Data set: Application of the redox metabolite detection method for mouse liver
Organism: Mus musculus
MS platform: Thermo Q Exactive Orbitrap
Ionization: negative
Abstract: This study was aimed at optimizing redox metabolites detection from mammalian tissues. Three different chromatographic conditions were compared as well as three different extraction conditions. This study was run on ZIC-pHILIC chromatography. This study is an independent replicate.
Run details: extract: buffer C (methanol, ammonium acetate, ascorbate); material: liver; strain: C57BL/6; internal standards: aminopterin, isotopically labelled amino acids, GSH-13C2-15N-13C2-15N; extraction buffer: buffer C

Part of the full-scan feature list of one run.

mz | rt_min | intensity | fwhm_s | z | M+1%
139.985 | 8.52 | 1.5e6 | 12 | 1 | 2
87.009 | 8.52 | 3.7e5 | 23 | - | -
91.022 | 8.57 | 8.6e5 | 13 | - | -
195.040 | 8.57 | 3.5e5 | 9 | - | -
135.971 | 8.60 | 7.5e5 | 6 | - | -
283.030 | 8.60 | 2.2e5 | 23 | - | -
101.024 | 8.62 | 1.2e6 | 6 | - | -
71.014 | 8.62 | 1.1e6 | 12 | - | -
195.060 | 8.62 | 5.7e5 | 15 | - | -
99.009 | 8.62 | 2.9e5 | 4 | - | -
308.099 | 8.62 | 2.1e5 | 13 | 1 | 20
413.092 | 8.62 | 2.1e5 | 9 | 1 | 12
129.019 | 8.65 | 1.6e6 | 10 | - | -
195.051 | 8.67 | 1.1e8 | 15 | 1 | 7
383.101 | 8.67 | 7.0e6 | 12 | 1 | 14
382.104 | 8.67 | 1.8e6 | 12 | - | -
399.095 | 8.67 | 9.4e5 | 8 | - | -
177.041 | 8.67 | 8.0e5 | 15 | - | -
111.009 | 8.67 | 3.5e5 | 4 | - | -
398.099 | 8.67 | 2.4e5 | 9 | - | -
75.009 | 8.67 | 2.4e5 | 7 | - | -
165.041 | 8.70 | 3.8e6 | 16 | 1 | 6
71.014 | 8.70 | 1.4e6 | 6 | - | -
118.051 | 8.70 | 7.1e5 | 15 | - | -
367.106 | 8.72 | 4.0e6 | 18 | 1 | 13
89.024 | 8.72 | 3.5e6 | 18 | - | -
366.109 | 8.72 | 1.0e6 | 18 | - | -
195.043 | 8.72 | 5.2e5 | 9 | - | -
439.149 | 8.72 | 4.9e5 | 13 | 1 | 20
547.168 | 8.72 | 4.7e5 | 13 | 1 | 21
387.078 | 8.72 | 4.1e5 | 17 | - | -
359.120 | 8.72 | 3.5e5 | 16 | 1 | 11
298.115 | 8.72 | 3.1e5 | 15 | 1 | 10
353.090 | 8.74 | 5.3e5 | 12 | - | -
265.148 | 8.74 | 2.6e5 | 36 | - | -
154.062 | 8.75 | 6.2e6 | 12 | 1 | 7
664.119 | 8.75 | 1.2e6 | 14 | 1 | 25
115.004 | 8.75 | 6.8e5 | 6 | - | -
176.044 | 8.75 | 3.2e5 | 13 | - | -
334.126 | 8.75 | 2.6e5 | 9 | - | -
288.120 | 8.77 | 1.3e6 | 12 | 1 | 11
94.981 | 8.77 | 3.2e6 | 62 | - | -
113.024 | 8.77 | 2.8e6 | 18 | - | -
215.033 | 8.77 | 2.7e6 | 22 | 1 | 8
129.019 | 8.77 | 2.1e6 | 10 | - | -
179.056 | 8.77 | 2.1e6 | 33 | 1 | 7
101.024 | 8.77 | 1.8e6 | 6 | 1 | 6
135.971 | 8.77 | 1.8e6 | 6 | - | -
143.035 | 8.77 | 7.3e5 | 39 | - | -
394.965 | 8.77 | 4.7e5 | 3 | - | -
195.063 | 8.77 | 3.4e5 | 16 | - | -
323.079 | 8.77 | 2.6e5 | 3 | - | -
149.046 | 8.77 | 2.3e5 | 30 | - | -
267.073 | 8.77 | 2.0e5 | 3 | - | -
351.074 | 8.77 | 1.9e5 | 3 | - | -
331.555 | 8.80 | 4.5e5 | 16 | 2 | 26
76.970 | 8.80 | 3.4e5 | 400 | - | -
363.074 | 8.82 | 2.3e6 | 10 | - | -
371.084 | 8.82 | 3.6e6 | 8 | 1 | 13
394.965 | 8.82 | 1.9e6 | 3 | 1 | 13
367.052 | 8.85 | 2.7e6 | 16 | - | -
379.069 | 8.85 | 2.2e6 | 9 | 1 | 12
87.009 | 8.85 | 1.5e6 | 10 | - | -
119.035 | 8.85 | 8.3e5 | 27 | - | -
362.078 | 8.85 | 6.3e5 | 9 | - | -
378.073 | 8.85 | 5.5e5 | 9 | - | -
364.078 | 8.85 | 4.1e5 | 7 | - | -
88.040 | 8.87 | 2.4e6 | 7 | - | -
124.007 | 8.89 | 1.7e7 | 6 | - | -
94.981 | 8.89 | 2.8e6 | 6 | - | -
175.016 | 8.89 | 2.1e6 | 15 | - | -
373.039 | 8.89 | 1.1e6 | 21 | 1 | 33
254.698 | 8.89 | 7.2e5 | 13 | 3 | 38
131.035 | 8.89 | 4.4e5 | 40 | - | -
192.023 | 8.89 | 3.5e5 | 15 | - | -
368.056 | 8.89 | 3.3e5 | 20 | - | -
112.988 | 8.89 | 2.6e5 | 10 | - | -
125.024 | 8.89 | 2.0e5 | 30 | - | -
127.004 | 8.92 | 3.3e5 | 7 | - | -
175.052 | 8.92 | 2.6e5 | 10 | - | -
382.551 | 8.94 | 1.3e6 | 12 | 2 | 23
766.113 | 8.94 | 7.9e5 | 12 | 1 | 33
441.180 | 8.94 | 2.1e5 | 13 | - | -
351.057 | 8.97 | 1.4e7 | 22 | - | -
175.017 | 8.97 | 4.3e6 | 7 | - | -
360.046 | 8.97 | 1.8e6 | 24 | 1 | 24
71.014 | 8.97 | 1.6e6 | 10 | - | -
375.038 | 8.97 | 8.2e5 | 12 | - | -
175.012 | 8.97 | 6.9e5 | 16 | - | -
385.063 | 8.97 | 4.6e5 | 19 | 1 | 20
353.062 | 8.97 | 4.5e5 | 19 | - | -
189.004 | 8.97 | 4.1e5 | 16 | - | -
432.128 | 8.97 | 4.0e5 | 14 | 1 | 25
253.002 | 8.97 | 3.4e5 | 18 | - | -
365.037 | 8.97 | 2.9e5 | 16 | - | -
487.201 | 8.97 | 2.3e5 | 7 | - | -
350.049 | 8.97 | 2.2e5 | 20 | - | -
87.045 | 8.97 | 2.0e5 | 165 | - | -
256.096 | 8.97 | 1.9e5 | 14 | 1 | 4
318.096 | 8.99 | 4.5e5 | 15 | - | -
124.007 | 8.99 | 4.8e7 | 6 | - | -
113.024 | 8.99 | 3.4e6 | 6 | - | -
88.040 | 8.99 | 3.2e6 | 12 | - | -
161.046 | 8.99 | 8.9e5 | 43 | - | -
171.006 | 8.99 | 8.5e5 | 16 | - | -
178.032 | 8.99 | 5.4e5 | 19 | - | -
121.029 | 8.99 | 4.9e5 | 94 | - | -
393.048 | 8.99 | 2.8e5 | 15 | - | -
85.029 | 9.02 | 8.8e5 | 37 | - | -
197.007 | 9.02 | 4.1e5 | 27 | - | -
381.111 | 9.02 | 4.0e5 | 13 | 1 | 7
346.056 | 9.04 | 1.4e7 | 14 | 1 | 11
359.043 | 9.04 | 1.2e7 | 25 | - | -
175.018 | 9.04 | 4.5e6 | 15 | - | -
175.017 | 9.04 | 4.3e6 | 12 | - | -
174.017 | 9.04 | 3.8e6 | 24 | - | -
522.088 | 9.04 | 3.6e6 | 10 | - | -
358.047 | 9.04 | 3.1e6 | 24 | - | -
352.061 | 9.04 | 2.0e6 | 22 | - | -
99.009 | 9.04 | 4.9e5 | 19 | - | -
125.018 | 9.04 | 4.1e5 | 18 | - | -
375.003 | 9.04 | 2.1e5 | 6 | 1 | 4
117.008 | 9.04 | 2.0e5 | 6 | - | -
115.004 | 9.07 | 1.9e7 | 21 | - | -
87.009 | 9.07 | 3.4e6 | 13 | - | -
111.009 | 9.07 | 6.9e5 | 43 | - | -
721.102 | 9.07 | 2.0e5 | 12 | - | -
72.993 | 9.07 | 1.9e5 | 15 | - | -
471.071 | 9.09 | 2.2e6 | 13 | 1 | 17
175.025 | 9.09 | 6.6e8 | 21 | 1 | 7
300.040 | 9.09 | 1.1e7 | 15 | 1 | 10
523.091 | 9.09 | 6.1e5 | 12 | - | -
83.014 | 9.09 | 3.2e5 | 34 | - | -
114.028 | 9.09 | 2.7e5 | 7 | - | -
116.007 | 9.12 | 9.0e5 | 19 | - | -
322.022 | 9.12 | 8.4e5 | 27 | - | -
127.004 | 9.12 | 8.0e5 | 18 | - | -
79.957 | 9.12 | 4.5e5 | 16 | - | -
134.047 | 9.12 | 2.9e5 | 27 | - | -
95.980 | 9.12 | 2.2e5 | 10 | - | -
124.007 | 9.14 | 7.6e7 | 15 | 1 | 2
145.062 | 9.14 | 9.3e6 | 7 | - | -
249.022 | 9.14 | 2.0e6 | 16 | - | -
175.037 | 9.14 | 8.6e5 | 25 | - | -
125.007 | 9.14 | 6.1e5 | 15 | - | -
99.009 | 9.14 | 5.0e5 | 12 | - | -
302.035 | 9.14 | 5.0e5 | 14 | - | -
73.029 | 9.14 | 2.6e5 | 34 | - | -
251.018 | 9.14 | 2.1e5 | 12 | - | -
175.019 | 9.16 | 3.8e6 | 7 | - | -
271.004 | 9.16 | 8.7e5 | 28 | - | -
624.068 | 9.16 | 3.0e5 | 11 | - | -
499.051 | 9.18 | 5.6e5 | 17 | 1 | 17
749.086 | 9.19 | 2.1e5 | 13 | - | -
286.060 | 9.21 | 2.7e5 | 3 | - | -
175.034 | 9.21 | 2.4e6 | 22 | - | -
394.965 | 9.21 | 5.3e5 | 4 | 1 | 23
521.033 | 9.21 | 1.9e5 | 21 | - | -
127.051 | 9.24 | 1.1e6 | 10 | - | -
838.140 | 9.24 | 3.9e5 | 15 | 1 | 39
80.965 | 9.24 | 2.1e5 | 45 | - | -
145.062 | 9.26 | 1.4e7 | 12 | 1 | 6
787.121 | 9.26 | 5.8e5 | 12 | 1 | 21
201.021 | 9.26 | 2.1e5 | 13 | - | -
182.964 | 9.26 | 1.9e5 | 243 | - | -
662.104 | 9.29 | 2.4e6 | 13 | 1 | 28
540.053 | 9.29 | 1.8e6 | 12 | 1 | 16
124.013 | 9.29 | 1.9e5 | 9 | - | -
249.055 | 9.31 | 2.5e5 | 12 | 1 | 12
167.044 | 9.34 | 2.0e5 | 13 | - | -
394.965 | 9.36 | 2.2e5 | 4 | - | -
188.056 | 9.36 | 2.5e6 | 13 | 1 | 7
94.981 | 9.39 | 2.7e6 | 22 | - | -
131.046 | 9.39 | 2.7e5 | 13 | - | -
431.092 | 9.41 | 1.8e6 | 12 | 1 | 14
453.074 | 9.41 | 2.8e5 | 9 | 1 | 15
135.971 | 9.44 | 6.0e5 | 13 | - | -
324.094 | 9.48 | 4.0e5 | 15 | 1 | 14
306.077 | 9.51 | 7.3e7 | 15 | 1 | 11
152.535 | 9.51 | 3.0e6 | 13 | 2 | 13
272.089 | 9.51 | 1.0e6 | 15 | 1 | 11
91.022 | 9.51 | 8.2e5 | 4 | - | -
110.985 | 9.51 | 5.3e5 | 4 | - | -
636.148 | 9.51 | 2.5e5 | 13 | - | -
613.163 | 9.54 | 1.3e6 | 10 | 1 | 23
635.145 | 9.56 | 1.0e6 | 13 | - | -
115.076 | 9.56 | 3.7e5 | 9 | - | -
306.091 | 9.56 | 3.5e5 | 13 | - | -
129.541 | 9.56 | 3.2e5 | 13 | - | -
288.066 | 9.56 | 2.9e5 | 15 | 1 | 13
328.059 | 9.58 | 1.2e6 | 19 | 1 | 13
128.035 | 9.63 | 9.4e5 | 31 | - | -
110.985 | 9.66 | 1.9e6 | 13 | 1 | 1
74.025 | 9.66 | 2.5e5 | 21 | - | -
440.052 | 9.66 | 2.2e5 | 8 | 1 | 14
89.024 | 9.68 | 1.1e6 | 33 | 1 | 5
78.959 | 9.68 | 7.3e5 | 18 | - | -
146.046 | 9.71 | 6.0e6 | 12 | 1 | 5
135.971 | 9.71 | 7.1e5 | 9 | - | -
102.056 | 9.71 | 4.5e5 | 12 | - | -
168.028 | 9.71 | 3.0e5 | 11 | - | -
96.970 | 9.71 | 2.8e5 | 6 | - | -
197.987 | 9.74 | 5.1e5 | 27 | 1 | 9
104.035 | 9.74 | 2.3e5 | 16 | - | -
214.049 | 9.76 | 1.7e6 | 14 | 1 | 5
101.061 | 9.76 | 2.0e5 | 164 | - | -
132.030 | 9.79 | 1.7e6 | 8 | - | -
558.066 | 9.84 | 2.3e6 | 12 | 1 | 17
347.039 | 9.84 | 9.4e5 | 4 | 1 | 10
135.971 | 9.84 | 8.8e5 | 7 | - | -
375.038 | 9.84 | 3.7e5 | 4 | 1 | 13
385.063 | 9.84 | 3.0e5 | 4 | 1 | 35
156.030 | 9.84 | 2.4e5 | 14 | - | -
478.091 | 9.84 | 2.4e5 | 7 | 1 | 12
96.970 | 9.86 | 1.4e6 | 15 | - | -
182.059 | 9.86 | 1.2e6 | 13 | 1 | 5
244.059 | 9.86 | 8.2e5 | 12 | 1 | 7
339.076 | 9.86 | 3.0e5 | 9 | 1 | 11
134.047 | 9.86 | 2.8e5 | 25 | - | -
115.076 | 9.89 | 4.0e5 | 80 | 1 | 9
170.999 | 9.89 | 2.1e5 | 9 | - | -
354.073 | 9.90 | 3.1e5 | 10 | 1 | 14
364.037 | 9.91 | 3.4e5 | 13 | - | -
345.024 | 9.91 | 2.0e5 | 10 | - | -
365.002 | 9.93 | 3.5e5 | 12 | - | -
171.006 | 9.93 | 3.1e7 | 13 | 1 | 3
78.959 | 9.93 | 6.4e5 | 12 | - | -
343.020 | 9.95 | 6.0e6 | 10 | 1 | 7
537.016 | 9.95 | 2.2e5 | 10 | 1 | 13
363.034 | 9.96 | 3.3e6 | 13 | - | -
381.044 | 9.96 | 1.0e6 | 13 | 1 | 10
91.022 | 9.96 | 9.5e5 | 24 | 1 | 2
401.026 | 9.96 | 5.6e5 | 9 | 1 | 9
192.988 | 9.96 | 5.5e5 | 17 | - | -
171.014 | 9.96 | 2.2e5 | 10 | - | -
229.012 | 9.98 | 2.5e6 | 13 | 1 | 5
99.009 | 9.98 | 4.1e5 | 15 | - | -
426.023 | 10.02 | 2.2e6 | 14 | 1 | 11
495.042 | 10.02 | 6.9e5 | 10 | 1 | 16
391.033 | 10.04 | 9.4e5 | 21 | - | -
408.047 | 10.04 | 3.8e5 | 19 | - | -
117.019 | 10.06 | 4.4e6 | 16 | 1 | 5
409.043 | 10.06 | 1.5e6 | 18 | - | -
87.009 | 10.06 | 1.4e6 | 9 | - | -
427.054 | 10.06 | 7.3e5 | 16 | 1 | 13
135.971 | 10.06 | 5.2e5 | 13 | - | -
73.029 | 10.06 | 2.6e5 | 20 | - | -
390.037 | 10.06 | 2.5e5 | 20 | - | -
323.029 | 10.09 | 4.8e6 | 13 | 1 | 10
515.056 | 10.09 | 5.1e5 | 12 | 1 | 17
192.023 | 10.09 | 4.8e5 | 35 | 1 | 19
148.033 | 10.09 | 3.2e5 | 27 | - | -
303.035 | 10.09 | 2.5e5 | 14 | - | -
606.075 | 10.11 | 3.3e6 | 13 | 1 | 21
410.047 | 10.13 | 2.2e5 | 19 | 1 | 23
302.534 | 10.15 | 1.1e6 | 14 | 1 | 6
428.027 | 10.15 | 2.2e5 | 14 | 1 | 13
191.020 | 10.17 | 7.0e6 | 35 | - | -
147.030 | 10.17 | 5.7e6 | 27 | - | -
129.019 | 10.17 | 4.1e6 | 26 | 1 | 6
209.030 | 10.17 | 1.4e6 | 26 | 1 | 7
111.009 | 10.17 | 7.5e5 | 26 | - | -
401.058 | 10.17 | 6.1e5 | 17 | 1 | 18
487.100 | 10.17 | 4.5e5 | 12 | 1 | 16
168.991 | 10.17 | 2.3e5 | 15 | - | -
419.068 | 10.17 | 2.3e5 | 17 | 1 | 17
383.047 | 10.19 | 5.7e5 | 19 | 1 | 14
361.018 | 10.19 | 3.5e5 | 12 | 1 | 12
87.009 | 10.20 | 1.6e6 | 15 | 1 | 3
85.029 | 10.20 | 3.6e5 | 22 | - | -
94.981 | 10.28 | 2.6e6 | 194 | - | -
152.981 | 10.28 | 3.1e5 | 22 | - | -
163.025 | 10.28 | 2.1e5 | 22 | - | -
369.022 | 10.39 | 4.0e5 | 11 | 1 | 10
173.016 | 10.39 | 3.4e5 | 15 | 2 | 12
90.971 | 10.39 | 2.1e5 | 69 | - | -
347.040 | 10.41 | 3.5e6 | 13 | 1 | 11
286.060 | 10.41 | 2.6e5 | 7 | - | -
367.052 | 10.42 | 8.6e5 | 12 | 1 | 14
105.019 | 10.50 | 3.2e5 | 46 | - | -
193.035 | 10.53 | 7.5e5 | 20 | 1 | 7
286.060 | 10.53 | 2.2e5 | 4 | - | -
140.012 | 10.57 | 5.4e5 | 15 | - | -
322.045 | 10.59 | 2.4e5 | 13 | - | -
96.970 | 10.61 | 4.1e6 | 22 | - | -
174.947 | 10.61 | 2.0e5 | 20 | - | -
355.089 | 10.63 | 2.8e5 | 14 | - | -
133.014 | 10.64 | 1.0e7 | 15 | 1 | 4
175.025 | 10.64 | 9.9e6 | 22 | 1 | 6
115.004 | 10.64 | 1.3e6 | 15 | 1 | 4
135.971 | 10.64 | 8.2e5 | 79 | 1 | 3
194.947 | 10.64 | 5.6e5 | 15 | - | -
286.060 | 10.64 | 4.5e5 | 4 | - | -
176.936 | 10.64 | 4.3e5 | 15 | - | -
317.032 | 10.64 | 2.5e5 | 6 | 1 | 10
96.970 | 10.68 | 3.9e6 | 9 | - | -
259.022 | 10.68 | 2.8e6 | 19 | 1 | 7
333.059 | 10.68 | 4.7e5 | 13 | 1 | 9
357.000 | 10.68 | 3.4e5 | 12 | 1 | 9
216.928 | 10.68 | 3.3e5 | 18 | - | -
314.906 | 10.68 | 2.5e5 | 13 | - | -
121.029 | 10.71 | 3.5e5 | 46 | - | -
629.137 | 10.73 | 2.2e5 | 13 | 1 | 25
136.033 | 10.75 | 5.9e5 | 9 | - | -
391.033 | 10.75 | 3.2e5 | 10 | - | -
407.028 | 10.75 | 3.2e5 | 10 | 1 | 11
349.022 | 10.75 | 2.7e5 | 9 | 1 | 11
289.033 | 10.86 | 2.3e6 | 14 | 1 | 8
179.056 | 10.86 | 4.5e5 | 18 | 1 | 7
445.054 | 10.86 | 4.3e5 | 12 | - | -
286.060 | 10.86 | 2.5e5 | 3 | - | -
497.055 | 10.86 | 2.0e5 | 12 | 1 | 14
152.986 | 10.86 | 1.9e5 | 20 | - | -
391.033 | 10.88 | 5.1e5 | 7 | 1 | 15
135.030 | 10.90 | 2.1e7 | 22 | 1 | 5
423.023 | 10.90 | 8.3e6 | 15 | 1 | 14
207.015 | 10.90 | 4.8e6 | 20 | 1 | 7
422.027 | 10.90 | 2.0e6 | 15 | - | -
121.030 | 10.93 | 3.7e5 | 50 | - | -
228.997 | 10.93 | 3.4e5 | 27 | 1 | 10
78.959 | 10.93 | 3.3e5 | 13 | - | -
157.012 | 10.93 | 2.0e5 | 22 | - | -
505.989 | 10.95 | 3.9e5 | 16 | 1 | 12
565.049 | 10.97 | 1.5e6 | 13 | 1 | 18
282.020 | 10.97 | 3.1e5 | 13 | 2 | 20
402.995 | 10.97 | 2.7e5 | 14 | 1 | 11
362.051 | 11.15 | 2.5e6 | 13 | 1 | 11
180.522 | 11.15 | 2.1e5 | 13 | - | -
742.072 | 11.23 | 2.7e5 | 18 | 1 | 23
309.506 | 11.23 | 2.1e5 | 13 | - | -
259.022 | 11.26 | 4.1e6 | 13 | 1 | 6
89.024 | 11.34 | 7.1e5 | 33 | - | -
425.081 | 11.34 | 3.4e5 | 13 | 1 | 15
115.076 | 11.41 | 3.6e5 | 22 | - | -
535.084 | 11.41 | 2.2e5 | 15 | 1 | 18
367.052 | 11.41 | 2.0e5 | 22 | - | -
146.046 | 11.48 | 2.0e5 | 15 | - | -
100.986 | 11.52 | 1.9e5 | 149 | - | -
254.982 | 11.63 | 4.4e5 | 18 | - | -
288.950 | 11.68 | 2.2e5 | 12 | - | -
88.988 | 11.70 | 4.2e5 | 15 | - | -
91.022 | 11.77 | 8.3e5 | 28 | - | -
611.147 | 11.81 | 8.0e6 | 13 | 1 | 24
305.069 | 11.81 | 3.8e6 | 12 | 2 | 22
351.057 | 11.81 | 1.5e6 | 13 | 1 | 14
655.111 | 11.81 | 2.0e5 | 19 | 1 | 32
633.129 | 11.85 | 7.8e5 | 16 | - | -
135.971 | 11.85 | 6.0e5 | 59 | - | -
709.116 | 11.85 | 4.2e5 | 13 | 1 | 23
306.067 | 11.85 | 2.6e5 | 13 | 2 | 34
731.098 | 11.85 | 1.9e5 | 15 | 1 | 29
96.960 | 11.88 | 1.0e6 | 15 | - | -
121.029 | 11.92 | 3.3e5 | 22 | - | -
118.942 | 11.92 | 2.5e5 | 18 | - | -
191.020 | 11.96 | 1.0e6 | 15 | 1 | 6
197.987 | 12.17 | 1.6e6 | 24 | 1 | 8
89.024 | 12.17 | 6.2e5 | 31 | - | -
91.022 | 12.21 | 7.9e5 | 33 | - | -
153.997 | 12.21 | 2.1e5 | 26 | - | -
115.076 | 12.28 | 3.1e5 | 18 | - | -
121.030 | 12.32 | 3.3e5 | 26 | - | -
96.970 | 12.32 | 3.0e5 | 79 | - | -
156.943 | 12.54 | 2.6e5 | 64 | - | -
100.986 | 12.54 | 2.0e5 | 103 | - | -
115.076 | 12.61 | 3.3e5 | 31 | - | -
121.029 | 12.65 | 3.0e5 | 9 | - | -
89.024 | 12.87 | 5.5e5 | 11 | - | -
131.083 | 12.87 | 4.5e5 | 13 | 1 | 5
135.971 | 12.94 | 5.5e5 | 66 | - | -
89.024 | 12.98 | 5.3e5 | 9 | - | -
121.030 | 13.09 | 3.3e5 | 18 | - | -
94.981 | 13.27 | 1.9e6 | 37 | - | -
89.024 | 13.38 | 6.1e5 | 24 | - | -
115.076 | 13.63 | 3.1e5 | 28 | - | -
156.943 | 13.67 | 2.6e5 | 50 | - | -
135.971 | 13.71 | 4.4e5 | 20 | - | -
145.098 | 13.89 | 4.3e5 | 9 | - | -
100.986 | 13.93 | 2.1e5 | 67 | - | -
89.024 | 13.96 | 5.2e5 | 6 | - | -
135.971 | 14.03 | 5.0e5 | 11 | - | -
115.076 | 14.03 | 3.1e5 | 14 | - | -
89.024 | 14.05 | 5.5e5 | 15 | - | -
94.981 | 14.08 | 1.9e6 | 23 | - | -
145.098 | 14.10 | 8.1e5 | 16 | 1 | 7
172.958 | 14.10 | 5.4e5 | 155 | - | -
94.981 | 14.25 | 1.9e6 | 309 | - | -
115.076 | 14.25 | 3.0e5 | 9 | - | -
89.024 | 14.30 | 5.4e5 | 9 | - | -
135.971 | 14.38 | 4.7e5 | 44 | - | -
115.076 | 14.38 | 3.1e5 | 6 | - | -
175.025 | 14.40 | 7.7e6 | 6 | 1 | 7
115.004 | 14.40 | 2.4e5 | 6 | - | -
91.022 | 14.43 | 7.4e5 | 29 | - | -
115.076 | 14.45 | 3.0e5 | 6 | - | -
222.915 | 14.45 | 2.2e5 | 433 | - | -
90.971 | 14.50 | 2.7e5 | 259 | - | -
89.024 | 14.60 | 5.4e5 | 12 | 1 | 4
175.025 | 14.63 | 4.0e6 | 11 | 1 | 6
91.022 | 14.65 | 7.7e5 | 27 | - | -
115.076 | 14.65 | 3.2e5 | 12 | - | -
